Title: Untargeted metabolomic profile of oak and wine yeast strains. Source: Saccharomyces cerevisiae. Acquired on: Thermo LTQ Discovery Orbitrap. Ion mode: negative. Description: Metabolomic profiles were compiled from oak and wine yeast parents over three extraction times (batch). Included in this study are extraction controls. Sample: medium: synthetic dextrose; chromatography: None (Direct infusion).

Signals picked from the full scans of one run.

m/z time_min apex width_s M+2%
318.121 0.05 3.2e4 3 -
321.211 0.06 4.5e4 3 -
96.961 0.07 5.9e6 1 -
367.106 0.07 1.1e6 2 -
366.110 0.07 2.9e5 2 -
168.028 0.07 1.7e5 2 -
141.018 0.07 1.6e5 2 -
323.190 0.07 1.4e5 6 -
325.126 0.07 1.3e5 2 -
328.059 0.07 1.2e5 2 -
173.105 0.07 1.2e5 2 -
125.025 0.07 1.1e5 3 -
153.017 0.07 6.9e4 3 -
320.988 0.07 4.5e4 3 -
307.195 0.08 1.2e6 6 4
293.180 0.08 8.7e5 7 -
279.164 0.08 6.9e5 6 -
216.919 0.08 3.5e5 10 -
306.077 0.08 3.0e5 11 -
178.964 0.08 2.8e5 10 -
299.006 0.08 2.4e5 8 -
359.120 0.08 1.9e5 3 -
118.943 0.08 1.5e5 13 -
360.971 0.08 1.2e5 3 -
208.974 0.08 1.0e5 10 -
229.012 0.08 8.6e4 10 -
677.499 0.08 7.3e4 8 -
289.034 0.08 7.1e4 2 -
775.466 0.08 5.1e4 3 -
680.299 0.08 4.5e4 7 -
353.201 0.08 3.8e4 5 -
254.875 0.08 3.4e4 2 -
111.009 0.09 3.2e5 3 -
379.070 0.09 2.4e5 2 -
259.023 0.09 2.1e5 10 -
238.892 0.09 1.6e5 4 -
393.085 0.09 1.4e5 2 -
285.010 0.09 1.2e5 4 -
238.985 0.09 1.1e5 9 -
156.927 0.09 8.8e4 4 -
272.089 0.09 8.4e4 10 -
216.929 0.09 6.2e4 4 -
276.848 0.09 5.9e4 2 -
378.973 0.09 5.0e4 6 -
358.842 0.09 5.0e4 3 -
426.028 0.09 4.9e4 3 -
195.758 0.09 4.4e4 3 -
138.981 0.09 3.7e4 7 -
191.020 0.10 6.1e4 9 -
369.040 0.10 3.8e4 7 -
338.989 0.10 2.3e5 8 -
456.809 0.10 5.5e4 4 -
205.036 0.10 3.2e4 10 -
419.982 0.10 2.3e4 4 -
265.149 0.11 3.9e5 6 -
336.860 0.11 3.1e5 5 -
97.960 0.11 1.1e5 7 -
338.855 0.11 4.7e4 5 -
216.910 0.12 2.8e6 7 -
196.924 0.12 4.2e5 5 -
299.260 0.12 1.9e5 8 -
171.140 0.12 1.6e5 7 -
354.830 0.12 7.3e4 7 -
339.201 0.12 6.5e4 7 -
383.115 0.12 3.8e4 7 -
251.096 0.12 3.1e4 3 -
96.961 0.13 1.8e7 3 -
194.928 0.13 5.4e6 5 -
227.202 0.13 1.8e6 7 -
98.956 0.13 7.7e5 7 -
71.014 0.13 2.6e5 13 -
143.047 0.13 9.4e4 11 -
88.041 0.13 8.3e4 10 -
195.927 0.13 6.5e4 5 -
269.213 0.13 5.5e4 9 -
255.233 0.14 2.8e6 8 -
79.958 0.14 2.7e6 6 -
281.249 0.14 4.6e5 11 -
352.834 0.14 4.0e5 6 -
314.878 0.14 2.0e5 5 -
271.228 0.14 1.6e5 7 -
330.851 0.14 1.5e5 5 -
311.169 0.14 1.2e5 9 -
472.782 0.14 1.2e5 5 -
91.041 0.14 1.1e5 7 -
130.088 0.14 9.6e4 7 -
87.009 0.14 9.1e4 11 -
450.801 0.14 8.7e4 4 -
190.964 0.14 7.7e4 10 -
132.997 0.14 5.5e4 10 -
114.057 0.14 4.8e4 8 -
285.272 0.14 4.0e4 8 -
115.077 0.14 3.5e4 4 -
89.025 0.14 4.0e5 15 -
101.025 0.14 3.9e5 13 -
113.025 0.14 3.8e5 14 -
218.906 0.14 2.4e5 6 -
253.218 0.14 1.9e5 8 -
368.808 0.14 1.9e5 6 -
199.171 0.14 1.4e5 6 -
98.965 0.14 1.4e5 5 -
488.756 0.14 1.1e5 6 -
241.218 0.14 8.4e4 8 -
196.932 0.14 8.1e4 5 -
297.244 0.14 8.0e4 8 -
143.108 0.14 5.9e4 9 -
782.998 0.14 3.6e4 5 -
428.819 0.14 2.7e4 3 -
96.961 0.15 1.8e7 4 -
232.884 0.15 2.1e6 7 -
78.959 0.15 4.2e5 9 -
128.036 0.15 2.5e5 12 -
325.185 0.15 1.1e5 10 -
81.954 0.15 8.7e4 7 -
195.755 0.15 7.1e4 11 -
223.029 0.15 5.4e4 8 -
571.291 0.15 4.5e4 5 -
370.804 0.15 3.9e4 4 -
118.981 0.16 8.9e4 11 -
234.883 0.16 7.4e4 6 -
66.086 0.16 2.5e4 10 -
59.014 0.17 1.6e5 13 -
174.938 0.17 1.2e5 8 -
206.938 0.17 8.4e4 6 -
184.986 0.17 4.8e4 8 -
266.959 0.17 4.6e4 7 -
356.991 0.17 3.9e4 5 -
194.937 0.18 9.9e5 8 -
404.045 0.18 1.8e5 4 -
495.043 0.18 1.1e5 10 -
265.996 0.18 7.0e4 11 -
116.072 0.18 5.7e4 8 -
243.030 0.18 5.5e4 9 -
486.011 0.18 4.8e4 3 -
699.855 0.18 4.4e4 3 -
72.994 0.18 2.9e4 2 -
73.030 0.18 2.3e4 4 -
277.024 0.19 8.7e5 5 4
232.893 0.19 2.7e5 8 -
111.009 0.19 2.7e5 5 -
254.866 0.19 1.7e5 12 -
272.057 0.19 1.5e5 4 -
85.030 0.19 1.3e5 12 -
434.930 0.19 1.3e5 11 -
234.879 0.19 1.2e5 6 -
270.840 0.19 1.2e5 7 -
125.025 0.19 1.0e5 6 -
390.790 0.19 9.7e4 4 -
450.903 0.19 9.4e4 7 -
374.816 0.19 8.8e4 9 -
108.997 0.19 7.7e4 7 -
244.014 0.19 6.5e4 4 -
378.073 0.19 6.2e4 3 -
232.903 0.19 5.9e4 10 -
196.860 0.19 5.3e4 8 -
775.465 0.19 4.9e4 4 -
319.926 0.19 4.9e4 7 -
472.885 0.19 4.9e4 4 -
171.007 0.19 4.6e4 10 -
406.764 0.19 4.3e4 5 -
379.070 0.19 2.4e5 4 -
393.085 0.19 1.9e5 3 -
392.088 0.19 4.5e4 5 -
117.037 0.19 4.1e4 8 -
187.026 0.19 3.7e4 3 -
80.966 0.19 3.4e4 3 -
277.034 0.20 4.2e5 6 -
314.980 0.20 1.7e5 11 -
224.948 0.20 1.3e5 9 -
95.014 0.20 6.6e4 11 -
344.033 0.20 4.8e4 9 -
281.970 0.20 4.5e4 8 -
129.020 0.20 3.3e4 3 -
326.110 0.21 1.4e5 4 -
254.959 0.21 7.5e4 9 -
195.747 0.21 6.4e4 12 -
174.078 0.21 6.3e4 7 -
517.025 0.21 3.2e4 5 -
146.046 0.22 1.7e6 6 -
96.970 0.22 6.9e5 3 -
102.057 0.22 3.8e5 12 -
325.126 0.22 3.6e5 5 -
132.031 0.22 3.3e5 5 -
168.991 0.22 1.2e5 13 -
321.064 0.22 9.2e4 4 -
335.080 0.22 8.0e4 4 -
178.973 0.22 6.7e4 4 -
354.153 0.22 5.3e4 5 -
188.057 0.22 3.4e4 2 -
134.917 0.23 1.3e5 10 -
194.947 0.23 8.0e4 9 -
205.053 0.23 6.7e4 9 -
280.995 0.23 4.8e4 10 -
265.021 0.23 4.6e4 5 -
157.032 0.23 4.5e4 2 -
104.036 0.23 4.4e4 14 -
309.028 0.23 4.3e4 4 -
212.946 0.23 4.1e4 2 -
238.901 0.23 4.1e4 6 -
266.005 0.23 4.0e4 4 -
173.094 0.23 3.3e4 3 -
318.122 0.23 2.4e4 7 -
367.106 0.23 2.2e6 3 2
366.110 0.23 5.4e5 4 -
247.064 0.23 1.7e5 3 -
307.085 0.23 1.4e5 3 -
168.028 0.23 1.3e5 8 -
276.848 0.23 9.9e4 6 -
292.822 0.23 8.8e4 5 -
228.920 0.23 6.8e4 6 -
115.041 0.23 6.1e4 12 -
131.036 0.23 6.0e4 15 -
215.034 0.23 5.7e4 6 -
376.945 0.23 5.3e4 10 -
302.968 0.23 5.0e4 6 -
321.211 0.23 5.0e4 10 -
555.156 0.23 4.7e4 2 -
281.979 0.23 4.4e4 4 -
303.961 0.23 4.2e4 3 -
139.008 0.23 4.1e4 5 -
145.062 0.24 1.1e6 13 -
359.120 0.24 5.0e5 6 -
131.083 0.24 3.2e5 18 -
174.089 0.24 2.2e5 12 -
143.036 0.24 1.3e5 17 -
187.043 0.24 1.1e5 3 -
127.052 0.24 1.0e5 12 -
154.063 0.24 9.8e4 5 -
283.030 0.24 9.5e4 7 -
118.052 0.24 8.1e4 7 -
303.952 0.24 7.4e4 8 -
336.962 0.24 7.3e4 6 -
320.988 0.24 5.1e4 5 -
246.067 0.24 5.1e4 2 -
325.934 0.24 3.4e4 3 -
221.013 0.24 3.3e4 5 -
196.959 0.24 2.3e4 3 -
184.002 0.25 1.8e5 6 -
148.992 0.25 5.0e4 11 -
699.860 0.25 3.9e4 4 -
202.904 0.25 2.9e4 4 -
172.098 0.25 2.6e4 3 -
153.018 0.26 8.1e4 6 -
217.013 0.26 6.2e4 5 -
361.008 0.26 5.0e4 5 -
195.743 0.26 3.9e4 4 -
141.054 0.26 3.7e4 11 -
244.893 0.26 3.7e4 4 -
161.046 0.27 1.9e5 15 -
156.991 0.27 1.0e5 7 -
167.044 0.27 7.1e4 6 -
183.018 0.27 6.3e4 9 -
299.015 0.27 3.8e4 6 -
179.057 0.28 9.5e5 7 -
119.036 0.28 1.7e5 14 -
141.018 0.28 1.0e5 7 -
149.046 0.28 3.9e4 5 -
346.838 0.28 3.3e4 3 -
216.956 0.28 3.3e4 7 -
196.812 0.28 2.9e4 10 -
268.861 0.28 3.9e4 5 -
281.108 0.29 8.4e4 12 -
158.971 0.29 6.3e4 5 -
252.887 0.30 3.8e4 9 -
87.494 0.30 2.4e4 9 -
112.986 0.31 3.5e4 4 -
304.849 0.32 4.5e4 8 -
145.099 0.32 4.2e4 13 -
699.870 0.32 3.8e4 6 -
782.996 0.32 3.6e4 9 -
78.967 0.32 2.7e4 9 -
330.864 0.33 5.1e4 8 -
486.023 0.33 4.6e4 9 -
680.190 0.33 2.9e4 4 -
318.901 0.34 8.4e4 13 -
195.751 0.34 6.3e4 14 -
196.963 0.34 6.1e4 18 -
66.086 0.34 2.0e4 5 -
96.985 0.35 3.3e4 6 -
94.981 0.36 2.5e6 9 -
238.860 0.36 5.4e4 13 -
154.916 0.36 4.3e4 10 -
348.827 0.36 4.4e4 12 -
333.000 0.38 3.4e4 6 -
132.937 0.40 4.0e4 5 -
220.888 0.41 8.1e5 13 -
173.105 0.41 2.8e5 24 -
236.862 0.41 2.5e5 7 -
276.854 0.41 1.4e5 6 -
115.017 0.41 1.3e5 13 -
270.849 0.41 8.0e4 9 -
358.800 0.41 6.5e4 10 -
230.950 0.41 5.3e4 20 -
274.868 0.41 4.0e4 8 -
205.008 0.41 2.9e4 6 -
94.981 0.41 2.8e6 6 -
160.950 0.41 3.2e5 5 -
260.880 0.41 3.2e5 18 -
192.995 0.41 2.6e5 15 -
116.960 0.41 2.1e5 13 -
342.826 0.41 2.0e5 3 -
159.007 0.41 1.7e5 12 -
254.875 0.41 1.7e5 19 -
302.927 0.41 1.7e5 21 -
320.844 0.41 1.5e5 7 -
157.064 0.41 1.4e5 23 -
195.087 0.41 1.4e5 3 -
182.932 0.41 1.3e5 20 -
222.886 0.41 1.1e5 14 -
304.870 0.41 1.0e5 6 -
211.061 0.41 9.9e4 8 -
198.906 0.41 8.8e4 3 -
60.993 0.41 6.8e4 12 -
150.948 0.41 5.8e4 14 -
101.025 0.41 5.4e4 7 -
344.824 0.41 5.1e4 11 -
354.832 0.41 4.9e4 18 -
308.928 0.41 4.7e4 18 -
376.813 0.41 4.3e4 6 -
225.008 0.41 4.2e4 5 -
188.903 0.41 3.0e4 7 -
357.079 0.41 2.9e4 10 -
196.859 0.42 6.1e4 28 -
196.810 0.42 2.8e4 3 -
171.140 0.45 3.8e4 5 -
141.054 0.47 2.2e4 2 -
59.051 0.48 1.3e5 15 -
332.853 0.48 9.5e4 13 -
241.218 0.48 3.3e4 2 -
318.121 0.48 2.6e4 4 -
178.060 0.48 2.6e4 4 -
330.863 0.49 3.6e4 3 -
156.956 0.49 3.0e4 6 -
240.881 0.49 2.6e4 3 -
216.005 0.50 3.2e4 11 -
157.124 0.50 2.9e4 9 -
100.986 0.50 1.5e5 3 -
77.970 0.50 4.5e4 17 -
262.878 0.50 3.4e4 4 -
195.744 0.51 6.1e4 2 -
317.025 0.51 4.5e4 12 -
286.917 0.52 3.4e4 2 -
304.926 0.52 3.0e4 5 -
96.985 0.52 2.8e4 7 -
220.981 0.53 3.9e4 14 -
173.958 0.54 3.2e4 10 -
360.840 0.54 3.2e4 8 -
250.907 0.54 2.8e4 10 -
195.747 0.55 6.1e4 10 -
219.067 0.56 2.8e4 7 -
89.025 0.58 3.8e4 4 -
59.051 0.58 1.1e5 7 -
322.883 0.58 4.0e4 12 -
782.994 0.59 4.3e4 9 -
216.005 0.59 3.7e4 4 -
262.878 0.59 3.1e4 4 -
222.928 0.60 3.6e4 4 -
699.845 0.61 3.4e4 5 -
94.981 0.62 2.7e6 2 -
178.964 0.62 3.6e4 6 -
399.787 0.63 3.4e4 3 -
78.967 0.63 3.5e4 8 -
